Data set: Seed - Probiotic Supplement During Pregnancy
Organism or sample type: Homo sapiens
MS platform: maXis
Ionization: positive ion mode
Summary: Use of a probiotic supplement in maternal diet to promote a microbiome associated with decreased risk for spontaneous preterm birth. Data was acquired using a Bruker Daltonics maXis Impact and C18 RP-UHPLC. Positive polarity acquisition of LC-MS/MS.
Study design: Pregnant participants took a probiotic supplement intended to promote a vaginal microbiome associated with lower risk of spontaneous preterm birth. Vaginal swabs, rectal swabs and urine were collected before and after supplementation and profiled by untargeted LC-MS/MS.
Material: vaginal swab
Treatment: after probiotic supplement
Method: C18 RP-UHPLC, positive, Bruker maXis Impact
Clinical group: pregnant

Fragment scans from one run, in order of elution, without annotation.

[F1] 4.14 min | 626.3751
393.9699 : 2; 414.9754 : 3; 476.9959 : 3; 478.9914 : 3; 540.0068 : 2; 541.0074 : 11; 542.0064 : 3; 559.0220 : 5; 622.0300 : 5; 623.0322 : 100; 624.0349 : 27

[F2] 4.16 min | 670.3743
120.0756 : 1; 133.0834 : 2; 166.0880 : 1; 177.1108 : 2; 188.1001 : 1; 622.0219 : 3; 667.3688 : 2; 670.3755 : 100

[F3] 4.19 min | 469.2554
89.0579 : 19; 467.2522 : 71; 469.2539 : 100

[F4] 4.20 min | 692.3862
120.0786 : 6; 159.0878 : 3; 337.1052 : 3; 622.0338 : 5; 692.3882 : 100

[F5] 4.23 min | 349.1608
117.0673 : 4; 217.0731 : 5; 229.0735 : 5; 261.1093 : 5; 349.1600 : 100

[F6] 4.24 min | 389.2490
160.9865 : 4; 217.0791 : 34; 218.0788 : 5; 235.0958 : 3; 387.2349 : 5; 389.2487 : 100

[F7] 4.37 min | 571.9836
89.0603 : 8; 133.0832 : 12; 365.1344 : 11; 569.9779 : 8; 570.3138 : 10; 571.9838 : 100

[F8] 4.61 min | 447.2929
160.9887 : 11; 178.9975 : 6; 197.0123 : 3; 215.0196 : 2; 225.0482 : 2; 261.1042 : 2; 262.1066 : 3; 393.9651 : 2; 447.2914 : 100

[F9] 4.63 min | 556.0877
133.0833 : 3; 160.9889 : 19; 179.0001 : 6; 182.9904 : 2; 197.0084 : 7; 215.0203 : 3; 244.0887 : 2; 261.1075 : 100; 262.1107 : 13; 263.1116 : 3; 277.0719 : 12; 278.0798 : 3; 295.0835 : 18; 296.0875 : 3; 299.0802 : 3; 313.0941 : 6; 314.0935 : 3; 315.0463 : 11; 323.0790 : 22; 333.0561 : 5; 334.0599 : 2; 341.0884 : 4

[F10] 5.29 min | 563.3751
227.1273 : 2; 561.3324 : 2; 563.3754 : 100

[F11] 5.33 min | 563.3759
227.1284 : 2; 386.3083 : 3; 561.3471 : 5; 563.3748 : 100

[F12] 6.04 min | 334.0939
77.0365 : 3; 105.0310 : 64; 106.0347 : 5; 149.0571 : 100; 150.0609 : 11; 160.9886 : 37; 161.9921 : 3; 178.9994 : 22; 180.0023 : 2; 197.0099 : 11; 215.0209 : 3; 249.0405 : 5; 267.0506 : 3; 327.0521 : 2

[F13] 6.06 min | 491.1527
105.0310 : 66; 106.0345 : 5; 149.0571 : 98; 150.0600 : 9; 160.9886 : 23; 178.9992 : 14; 197.0097 : 7; 249.0410 : 14; 267.0517 : 10; 273.0751 : 4; 285.0619 : 3; 327.0516 : 5; 334.0938 : 100; 335.0966 : 12; 345.0620 : 4; 353.0675 : 4; 371.0784 : 25; 372.0824 : 5; 389.0893 : 6; 475.1048 : 62; 476.1083 : 19; 477.1097 : 4

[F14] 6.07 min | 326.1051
105.0313 : 70; 106.0344 : 11; 149.0574 : 100; 163.0205 : 18; 163.0728 : 7; 173.0143 : 7; 181.0303 : 8; 207.0563 : 8; 233.0624 : 5; 267.0502 : 8

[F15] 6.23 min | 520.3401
86.0942 : 2; 124.9991 : 3; 149.0560 : 10; 173.0186 : 2; 184.0708 : 100; 185.0741 : 8; 333.0947 : 2; 337.2715 : 18; 338.2748 : 4; 517.3132 : 2

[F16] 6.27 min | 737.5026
421.1975 : 1; 737.5020 : 100

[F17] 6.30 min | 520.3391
86.0943 : 4; 104.1045 : 26; 124.9975 : 5; 166.0603 : 2; 184.0710 : 100; 185.0747 : 7; 258.1086 : 3; 337.2716 : 5; 502.3298 : 6; 520.3393 : 17

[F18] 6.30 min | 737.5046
735.3421 : 2; 737.5029 : 100

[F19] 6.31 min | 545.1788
86.0952 : 4; 95.0810 : 5; 104.1042 : 28; 107.0826 : 6; 123.1162 : 3; 124.9998 : 7; 166.0572 : 3; 173.0198 : 5; 184.0715 : 100; 185.0749 : 6; 258.1045 : 3; 337.1057 : 7; 337.2722 : 5; 338.1055 : 3; 363.2882 : 61; 364.2889 : 15; 376.2776 : 3; 483.2469 : 16; 484.2524 : 4; 526.3316 : 3; 542.3224 : 3; 545.1802 : 18

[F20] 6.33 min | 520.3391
86.0934 : 4; 95.0823 : 3; 104.1048 : 22; 124.9981 : 9; 166.0634 : 4; 184.0710 : 100; 185.0752 : 8; 261.1080 : 6; 305.1009 : 5; 337.2708 : 14; 502.3260 : 4; 517.3276 : 4; 520.3394 : 15

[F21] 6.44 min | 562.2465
136.9266 : 7; 154.9366 : 5; 192.9557 : 9; 210.9696 : 11; 228.9788 : 9; 321.2049 : 10; 339.2158 : 10; 419.1859 : 6; 457.2003 : 54; 458.2046 : 11; 475.2116 : 100; 476.2115 : 31; 477.2207 : 8

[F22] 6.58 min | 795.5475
337.1072 : 1; 339.2873 : 1; 408.9146 : 1; 793.4854 : 1; 795.5458 : 100

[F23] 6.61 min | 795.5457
163.0719 : 4; 339.2849 : 3; 365.1314 : 12; 366.1398 : 6; 417.0772 : 3; 451.1476 : 3; 795.5501 : 100

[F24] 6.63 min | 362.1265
77.0356 : 3; 105.0311 : 100; 106.0344 : 8; 160.9885 : 20; 163.0745 : 43; 164.0761 : 5; 179.0001 : 7; 197.0090 : 5; 255.0507 : 3; 323.0655 : 3; 359.0823 : 4

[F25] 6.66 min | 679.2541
184.0701 : 5; 337.1039 : 100; 338.1063 : 28; 339.1061 : 8; 365.1361 : 73; 366.1377 : 24; 617.4131 : 4; 676.3960 : 6; 676.9025 : 6; 677.4091 : 6

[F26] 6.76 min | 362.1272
77.0365 : 3; 105.0316 : 100; 106.0354 : 6; 160.9894 : 28; 163.0738 : 64; 164.0773 : 8; 179.0001 : 17; 180.0031 : 3; 197.0124 : 9; 215.0230 : 3; 243.0987 : 9; 341.0722 : 2

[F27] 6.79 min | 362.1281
77.0372 : 3; 105.0317 : 100; 106.0345 : 7; 160.9897 : 30; 161.9951 : 2; 163.0738 : 55; 164.0769 : 5; 179.0002 : 20; 197.0105 : 8; 215.0216 : 3; 243.0976 : 13; 341.0701 : 2

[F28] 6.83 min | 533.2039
105.0321 : 88; 106.0350 : 6; 160.9903 : 18; 163.0742 : 100; 164.0774 : 14; 179.0009 : 11; 197.0112 : 6; 277.0773 : 4; 283.0291 : 6; 301.0392 : 7; 301.1093 : 28; 319.0516 : 5; 362.1288 : 49; 363.1328 : 8; 381.1020 : 47; 382.1060 : 10; 399.1127 : 31; 400.1173 : 7; 503.1404 : 96; 504.1433 : 33; 505.1459 : 7; 521.1527 : 12

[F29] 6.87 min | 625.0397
393.9735 : 2; 413.9788 : 2; 455.9903 : 3; 475.9951 : 3; 477.9923 : 4; 540.0095 : 12; 558.0204 : 4; 622.0339 : 100; 622.6984 : 2; 623.0358 : 22; 625.0378 : 33

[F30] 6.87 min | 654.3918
89.0582 : 2; 133.0850 : 3; 144.0756 : 1; 147.0819 : 1; 291.2351 : 1; 337.0990 : 1; 365.1319 : 1; 407.2016 : 1; 451.2262 : 1; 495.2610 : 1; 539.2833 : 1; 610.0295 : 5; 610.3600 : 1; 610.6945 : 2; 611.0255 : 1; 617.8762 : 1; 625.3687 : 1; 651.4613 : 1; 652.0543 : 4; 652.3854 : 5; 652.7189 : 2; 654.3893 : 100
